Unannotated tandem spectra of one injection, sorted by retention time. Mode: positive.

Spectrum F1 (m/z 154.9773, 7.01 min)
69.962 Th / 58
95.061 Th / 413
131.962 Th / 574
149.973 Th / 1000
154.978 Th / 75

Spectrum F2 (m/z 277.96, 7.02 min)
57.071 Th / 42
104.993 Th / 1000
107.968 Th / 234
149.024 Th / 320
157.050 Th / 159
203.092 Th / 32

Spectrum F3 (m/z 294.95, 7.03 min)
59.050 Th / 18
157.050 Th / 114
168.860 Th / 22
184.020 Th / 165
225.044 Th / 26
240.083 Th / 116
272.893 Th / 22
294.953 Th / 1000

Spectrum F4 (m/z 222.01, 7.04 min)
81.043 Th / 35
98.976 Th / 742
116.987 Th / 750
126.083 Th / 26
134.997 Th / 610
140.002 Th / 578
140.069 Th / 32
149.024 Th / 178
158.013 Th / 1000
176.024 Th / 121
177.055 Th / 142
180.979 Th / 327
180.995 Th / 63
198.990 Th / 301
203.033 Th / 32
206.162 Th / 43

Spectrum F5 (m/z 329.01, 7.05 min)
98.985 Th / 1000
104.993 Th / 248
174.993 Th / 350
176.990 Th / 144
247.005 Th / 211
251.001 Th / 59
252.998 Th / 134
329.008 Th / 47

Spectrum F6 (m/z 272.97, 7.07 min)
59.038 Th / 33
104.993 Th / 80
107.968 Th / 193
186.997 Th / 47
207.868 Th / 36
272.971 Th / 1000

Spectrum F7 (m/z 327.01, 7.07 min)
98.985 Th / 1000
174.993 Th / 740
251.001 Th / 279
327.008 Th / 45

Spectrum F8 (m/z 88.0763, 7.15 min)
70.066 Th / 227
71.070 Th / 9
72.045 Th / 67
72.082 Th / 111
88.077 Th / 1000

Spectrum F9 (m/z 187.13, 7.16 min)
83.086 Th / 52
88.022 Th / 446
104.993 Th / 1000
187.127 Th / 635

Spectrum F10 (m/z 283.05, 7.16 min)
93.009 Th / 21
104.993 Th / 45
114.962 Th / 1000
119.939 Th / 26
130.955 Th / 22
171.025 Th / 480
173.871 Th / 23
220.765 Th / 26
227.087 Th / 155
255.215 Th / 24
277.010 Th / 28
283.052 Th / 863

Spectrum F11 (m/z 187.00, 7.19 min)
83.086 Th / 85
88.022 Th / 639
104.993 Th / 1000
142.069 Th / 27

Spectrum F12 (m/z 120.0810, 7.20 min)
91.055 Th / 25
93.071 Th / 55
102.092 Th / 14
103.055 Th / 173
104.058 Th / 7
120.081 Th / 1000

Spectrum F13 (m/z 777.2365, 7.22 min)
267.078 Th / 627
268.082 Th / 34
289.060 Th / 856
290.063 Th / 53
533.147 Th / 1000
534.149 Th / 124
777.238 Th / 27

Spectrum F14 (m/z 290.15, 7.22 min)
104.993 Th / 41
227.086 Th / 366
245.096 Th / 1000
246.100 Th / 61

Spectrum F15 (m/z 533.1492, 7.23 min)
267.078 Th / 636
268.081 Th / 36
289.060 Th / 1000
290.063 Th / 48
533.147 Th / 461

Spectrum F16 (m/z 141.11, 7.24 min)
56.966 Th / 11
58.066 Th / 54
71.061 Th / 44
74.097 Th / 12
85.077 Th / 257
98.072 Th / 141
98.976 Th / 99
112.088 Th / 545
113.091 Th / 23
116.987 Th / 130
119.019 Th / 34
134.997 Th / 104
137.030 Th / 12
141.114 Th / 1000

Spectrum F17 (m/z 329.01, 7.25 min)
98.985 Th / 1000
104.993 Th / 39
174.993 Th / 385
176.990 Th / 172
247.005 Th / 40
251.001 Th / 72
252.998 Th / 119
289.060 Th / 80
329.006 Th / 39

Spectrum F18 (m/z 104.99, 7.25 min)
58.066 Th / 1000
70.066 Th / 154
88.077 Th / 522
89.084 Th / 93

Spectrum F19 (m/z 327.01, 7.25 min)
98.985 Th / 1000
174.993 Th / 710
251.001 Th / 294
286.037 Th / 159
327.010 Th / 52

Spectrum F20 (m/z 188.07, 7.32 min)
83.087 Th / 194
88.022 Th / 1000
89.026 Th / 34
104.993 Th / 140
105.049 Th / 30
115.997 Th / 23
142.070 Th / 35
170.167 Th / 29
188.069 Th / 685

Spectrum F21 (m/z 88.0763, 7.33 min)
70.066 Th / 238
72.045 Th / 74
72.082 Th / 178
88.077 Th / 1000

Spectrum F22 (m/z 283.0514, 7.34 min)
114.962 Th / 356
133.086 Th / 8
171.025 Th / 163
176.002 Th / 11
178.016 Th / 12
194.012 Th / 46
196.007 Th / 13
227.088 Th / 46
233.060 Th / 9
283.052 Th / 1000

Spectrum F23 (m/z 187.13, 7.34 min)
83.086 Th / 107
88.022 Th / 785
104.993 Th / 95
105.049 Th / 20
130.939 Th / 17
142.069 Th / 58
187.127 Th / 1000

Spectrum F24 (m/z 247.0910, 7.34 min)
227.086 Th / 48
228.089 Th / 1000
229.081 Th / 745
230.085 Th / 50
247.092 Th / 256

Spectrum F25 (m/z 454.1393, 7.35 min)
210.051 Th / 120
289.060 Th / 1000
290.063 Th / 59

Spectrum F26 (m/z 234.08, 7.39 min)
88.022 Th / 23
112.074 Th / 166
144.993 Th / 670
173.081 Th / 29
217.108 Th / 100
234.078 Th / 1000

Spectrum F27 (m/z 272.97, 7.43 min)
147.138 Th / 50
214.091 Th / 108
272.971 Th / 1000

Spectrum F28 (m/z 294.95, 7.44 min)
157.050 Th / 52
184.020 Th / 104
210.051 Th / 1000
211.054 Th / 58
240.082 Th / 38
294.952 Th / 546

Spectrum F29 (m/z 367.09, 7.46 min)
59.061 Th / 1000
210.051 Th / 150
309.042 Th / 115

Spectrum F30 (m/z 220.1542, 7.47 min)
70.066 Th / 8
114.092 Th / 20
203.144 Th / 8
205.159 Th / 50
220.155 Th / 1000

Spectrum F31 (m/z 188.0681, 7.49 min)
83.086 Th / 140
88.022 Th / 1000
90.018 Th / 22
104.993 Th / 544
105.049 Th / 35
130.938 Th / 23
142.068 Th / 38
170.166 Th / 23
188.069 Th / 899

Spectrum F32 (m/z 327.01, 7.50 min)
98.985 Th / 1000
174.993 Th / 514
251.001 Th / 215
286.037 Th / 300
304.049 Th / 24
327.010 Th / 25

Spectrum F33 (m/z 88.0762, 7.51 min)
70.066 Th / 242
72.045 Th / 77
72.082 Th / 159
88.077 Th / 1000

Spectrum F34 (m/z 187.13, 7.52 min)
83.086 Th / 128
88.022 Th / 722
104.993 Th / 969
105.049 Th / 21
142.069 Th / 37
187.127 Th / 1000

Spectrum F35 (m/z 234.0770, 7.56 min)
88.022 Th / 54
112.074 Th / 190
144.993 Th / 694
173.081 Th / 26
217.108 Th / 180
234.078 Th / 1000

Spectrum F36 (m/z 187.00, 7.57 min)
83.087 Th / 93
88.022 Th / 613
104.993 Th / 1000
105.049 Th / 30
142.069 Th / 41

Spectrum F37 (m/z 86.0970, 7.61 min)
53.003 Th / 106
56.051 Th / 79
57.058 Th / 190
58.066 Th / 82
67.055 Th / 27
69.071 Th / 1000
70.074 Th / 28
86.097 Th / 998

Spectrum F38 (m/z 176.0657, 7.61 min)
118.087 Th / 616
130.032 Th / 13
132.037 Th / 27
149.024 Th / 187
176.066 Th / 1000

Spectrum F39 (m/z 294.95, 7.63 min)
59.002 Th / 22
88.077 Th / 35
157.051 Th / 60
184.020 Th / 200
198.850 Th / 28
210.051 Th / 638
240.083 Th / 145
271.064 Th / 29
272.752 Th / 27
273.038 Th / 28
294.953 Th / 1000

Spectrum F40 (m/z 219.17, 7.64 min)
85.029 Th / 234
90.041 Th / 162
114.092 Th / 230
161.123 Th / 1000
177.071 Th / 209
203.144 Th / 632
205.159 Th / 701
212.864 Th / 140

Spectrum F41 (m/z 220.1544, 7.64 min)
60.057 Th / 6
70.066 Th / 5
114.092 Th / 25
161.123 Th / 21
192.895 Th / 5
203.143 Th / 7
205.160 Th / 72
220.155 Th / 1000

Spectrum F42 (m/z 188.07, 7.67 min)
83.086 Th / 131
88.022 Th / 1000
89.026 Th / 21
104.993 Th / 596
105.049 Th / 26
130.939 Th / 26
142.069 Th / 44
170.166 Th / 22
188.069 Th / 132

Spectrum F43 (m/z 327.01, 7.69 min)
98.985 Th / 1000
174.993 Th / 554
251.001 Th / 256
286.037 Th / 58
303.177 Th / 50

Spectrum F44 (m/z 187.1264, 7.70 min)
83.087 Th / 136
88.022 Th / 921
104.993 Th / 736
105.049 Th / 47
142.069 Th / 47
187.127 Th / 1000

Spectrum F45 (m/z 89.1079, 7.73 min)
70.066 Th / 226
71.070 Th / 31
72.045 Th / 304
72.082 Th / 1000
73.085 Th / 26

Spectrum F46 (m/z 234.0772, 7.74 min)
88.022 Th / 28
112.074 Th / 183
144.994 Th / 694
173.081 Th / 28
217.108 Th / 135
234.078 Th / 1000

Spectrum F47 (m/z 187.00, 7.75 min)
83.086 Th / 128
88.022 Th / 1000
104.993 Th / 953
142.069 Th / 66

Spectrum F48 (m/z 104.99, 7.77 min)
58.066 Th / 940
60.082 Th / 97
70.066 Th / 658
88.077 Th / 1000

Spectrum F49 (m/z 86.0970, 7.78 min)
53.003 Th / 94
56.051 Th / 80
57.058 Th / 193
58.066 Th / 75
67.055 Th / 22
69.071 Th / 1000
70.074 Th / 30
86.097 Th / 978

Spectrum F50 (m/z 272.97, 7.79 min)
54.970 Th / 32
192.039 Th / 50
201.213 Th / 39
231.074 Th / 49
249.084 Th / 86
251.056 Th / 169
272.971 Th / 1000

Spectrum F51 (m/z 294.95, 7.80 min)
55.908 Th / 17
154.811 Th / 23
157.050 Th / 33
184.020 Th / 232
203.092 Th / 36
210.051 Th / 142
240.083 Th / 107
273.037 Th / 29
294.953 Th / 1000

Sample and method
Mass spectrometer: Q Exactive
Preparation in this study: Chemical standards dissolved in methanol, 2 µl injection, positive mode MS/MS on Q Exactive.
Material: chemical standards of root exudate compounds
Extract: methanol
Method: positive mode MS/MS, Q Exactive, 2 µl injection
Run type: standard
Study: Library of exudate compounds
Keywords: Exudates, compounds, LCMS
